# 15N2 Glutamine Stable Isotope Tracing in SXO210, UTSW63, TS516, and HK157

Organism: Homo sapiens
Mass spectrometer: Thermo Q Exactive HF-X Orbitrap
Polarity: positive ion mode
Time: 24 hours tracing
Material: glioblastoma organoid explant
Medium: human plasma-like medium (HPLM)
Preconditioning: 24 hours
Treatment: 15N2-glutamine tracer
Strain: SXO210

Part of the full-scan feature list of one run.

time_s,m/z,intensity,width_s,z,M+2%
100,515.235,1.9e5,16,-,-
100,546.398,1.6e5,22,-,-
100,584.471,1.3e5,15,-,-
100,362.758,1.2e5,18,-,-
101,233.078,5.0e5,8,-,-
101,146.081,3.4e5,11,-,-
101,424.340,3.3e5,16,-,-
101,245.185,2.8e5,15,-,-
101,262.237,2.5e5,10,-,-
101,819.606,1.6e5,8,-,-
101,766.534,1.5e5,13,-,-
101,602.444,1.3e5,17,-,-
101,445.288,1.1e5,19,-,-
101,604.367,1.1e5,8,-,-
101,192.138,1.0e5,15,-,-
102,300.288,7.2e5,34,-,-
102,499.260,6.8e5,10,1,-
102,282.278,6.5e5,29,-,-
102,292.262,6.3e5,16,-,-
102,790.555,6.2e5,22,-,-
102,160.133,5.8e5,10,-,-
102,277.104,5.7e5,13,-,-
102,361.232,5.6e5,14,-,-
102,621.416,5.1e5,16,-,-
102,668.616,4.9e5,24,1,-
102,192.159,4.5e5,16,-,-
102,256.074,3.6e5,9,-,-
102,343.331,2.9e5,22,-,-
102,177.112,2.6e5,15,-,-
102,240.180,2.1e5,6,-,-
102,371.362,2.0e5,15,-,-
102,231.143,2.0e5,49,-,-
102,399.357,1.8e5,19,-,-
102,482.403,1.8e5,13,-,-
102,522.595,1.7e5,13,-,-
102,414.356,1.7e5,11,-,-
102,458.346,1.6e5,27,-,-
102,141.066,1.3e5,8,-,-
102,288.179,1.3e5,8,-,-
102,514.533,1.2e5,13,-,-
102,758.599,1.1e5,10,-,-
103,812.540,3.6e5,25,-,-
103,550.627,3.5e5,18,-,-
103,788.542,2.6e5,15,-,-
103,548.289,1.9e5,15,-,-
103,248.058,1.6e5,21,-,-
103,412.288,1.4e5,10,-,-
105,619.389,2.0e5,15,-,-
105,494.305,1.9e5,14,-,-
105,643.397,1.6e5,9,-,-
105,764.404,1.5e5,14,-,-
105,104.016,9.2e4,14,-,-
106,151.032,6.1e5,10,-,-
106,398.325,3.7e5,25,1,-
106,705.587,2.7e5,14,-,-
106,461.284,2.0e5,30,-,-
106,380.172,1.6e5,22,-,-
106,773.621,1.5e5,10,-,-
107,212.088,2.2e5,9,-,-
107,123.080,1.4e5,6,-,-
107,185.128,1.3e5,13,-,-
107,286.273,1.2e5,14,-,-
108,129.102,3.6e5,10,-,-
108,504.263,3.0e5,16,-,-
108,101.071,2.2e5,17,-,-
108,641.588,1.5e5,10,-,-
108,83.049,1.1e5,9,-,-
108,133.133,8.9e4,10,-,-
108,372.346,8.2e4,7,-,-
108,187.143,7.7e4,11,-,-
109,522.353,4.2e5,31,-,-
109,332.169,2.4e5,11,-,-
109,696.647,2.3e5,18,-,-
109,268.263,2.1e5,26,-,-
109,143.081,2.0e5,14,-,-
109,638.605,1.9e5,17,-,-
109,110.060,1.8e5,15,-,-
109,743.394,1.4e5,11,-,-
109,368.263,1.3e5,11,-,-
109,382.315,1.3e5,9,-,-
109,283.281,1.2e5,19,-,-
109,458.471,1.2e5,10,-,-
110,364.243,6.3e5,15,-,-
110,335.105,4.3e5,9,-,-
110,460.236,3.1e5,11,-,-
110,233.149,1.8e5,14,-,-
110,272.220,1.4e5,11,-,-
110,769.558,1.0e5,5,-,-
110,357.087,9.1e4,8,-,-
110,807.571,8.8e4,8,-,-
110,386.225,7.9e4,8,-,-
111,160.042,3.9e5,8,-,-
111,371.325,3.1e5,22,-,-
111,176.070,2.7e5,8,-,-
111,215.978,2.3e5,8,-,-
111,728.555,1.2e5,7,-,-
111,126.091,8.6e4,21,-,-
113,212.097,4.3e5,7,-,-
113,212.101,2.9e5,31,-,-
113,300.180,2.0e5,18,-,-
113,134.071,1.7e5,15,-,-
113,268.099,1.2e5,23,-,-
114,480.343,2.4e5,27,-,-
114,525.372,2.2e5,23,-,-
114,123.080,1.4e5,9,-,-
114,141.065,8.6e4,10,-,-
115,254.210,1.5e5,10,-,-
115,355.010,1.2e5,7,-,-
115,244.154,1.1e5,6,-,-
115,186.112,1.1e5,9,-,-
115,608.383,1.0e5,7,-,-
115,510.390,8.5e4,8,-,-
116,189.052,5.1e5,8,-,-
116,89.059,5.0e5,8,-,-
116,130.086,4.3e5,22,-,-
116,372.309,3.2e5,25,-,-
116,640.585,2.8e5,23,-,-
116,144.101,2.6e5,16,-,-
116,120.055,2.5e5,9,-,-
116,523.357,1.9e5,29,-,-
116,194.084,1.6e5,32,-,-
116,360.221,1.6e5,16,-,-
116,121.101,1.4e5,9,-,-
116,368.190,1.4e5,14,-,-
116,622.420,1.4e5,14,-,-
116,80.948,1.3e5,17,-,-
116,112.895,1.3e5,11,-,-
116,352.304,9.4e4,17,-,-
117,216.122,5.3e5,15,-,-
117,614.481,1.2e5,15,-,-
117,257.149,8.2e4,7,-,-
117,276.191,7.5e4,6,-,-
118,212.088,2.2e5,21,-,-
118,385.272,1.9e5,13,-,-
118,96.044,1.8e5,13,-,-
118,245.135,1.5e5,23,-,-
118,652.409,1.1e5,14,-,-
118,98.071,1.0e5,7,-,-
119,111.091,5.5e5,5,-,-
119,337.272,1.4e5,10,-,-
119,87.092,1.3e5,8,-,-
119,123.055,1.3e5,8,-,-
119,213.123,1.1e5,11,-,-
121,565.564,1.7e5,9,-,-
121,467.331,1.4e5,18,-,-
121,124.075,1.1e5,11,-,-
121,496.418,1.1e5,13,-,-
121,235.912,1.0e5,7,-,-
121,130.122,1.0e5,8,-,-
122,508.374,2.7e5,40,-,-
122,234.205,2.5e5,21,-,-
122,301.284,1.8e5,23,-,-
122,147.055,1.8e5,14,-,-
122,179.063,1.7e5,21,-,-
122,110.071,1.7e5,9,-,-
122,336.146,1.3e5,15,-,-
122,369.187,1.1e5,14,-,-
123,445.184,6.3e5,17,-,-
123,497.341,4.3e5,25,-,-
123,361.204,3.7e5,15,-,-
123,160.060,2.6e5,14,-,-
123,788.295,2.4e5,9,-,-
123,447.381,1.5e5,17,-,-
123,145.985,1.4e5,23,-,-
123,483.139,1.3e5,14,-,-
123,464.333,1.1e5,7,-,-
123,125.107,9.1e4,14,-,-
124,377.261,7.4e5,14,-,-
124,462.210,4.3e5,18,-,-
124,356.278,4.1e5,14,-,-
124,372.185,3.2e5,13,-,-
124,394.288,2.7e5,13,-,-
124,482.358,2.6e5,19,-,-
124,370.294,2.5e5,32,-,-
124,190.049,2.4e5,11,-,-
124,316.196,2.4e5,10,-,-
124,401.308,1.6e5,6,-,-
124,405.259,1.3e5,11,-,-
124,685.388,1.3e5,17,-,-
124,470.367,1.3e5,13,-,-
124,119.126,1.0e5,8,-,-
124,797.621,9.1e4,9,-,-
124,421.232,8.6e4,9,-,-
124,792.563,7.8e4,11,-,-
125,576.408,6.9e5,10,-,-
125,620.434,5.5e5,10,-,-
125,206.102,3.0e5,13,-,-
125,433.240,2.5e5,10,-,-
125,445.333,2.1e5,9,-,-
125,421.283,1.6e5,10,-,-
125,81.045,1.6e5,34,-,-
125,752.513,1.6e5,10,-,-
125,227.175,1.4e5,19,-,-
125,96.922,1.3e5,21,-,-
125,198.148,9.5e4,13,-,-
126,326.377,5.6e5,37,-,-
126,218.211,2.1e5,24,-,-
126,221.149,2.0e5,15,-,-
126,383.278,1.5e5,11,-,-
126,281.137,1.5e5,8,-,-
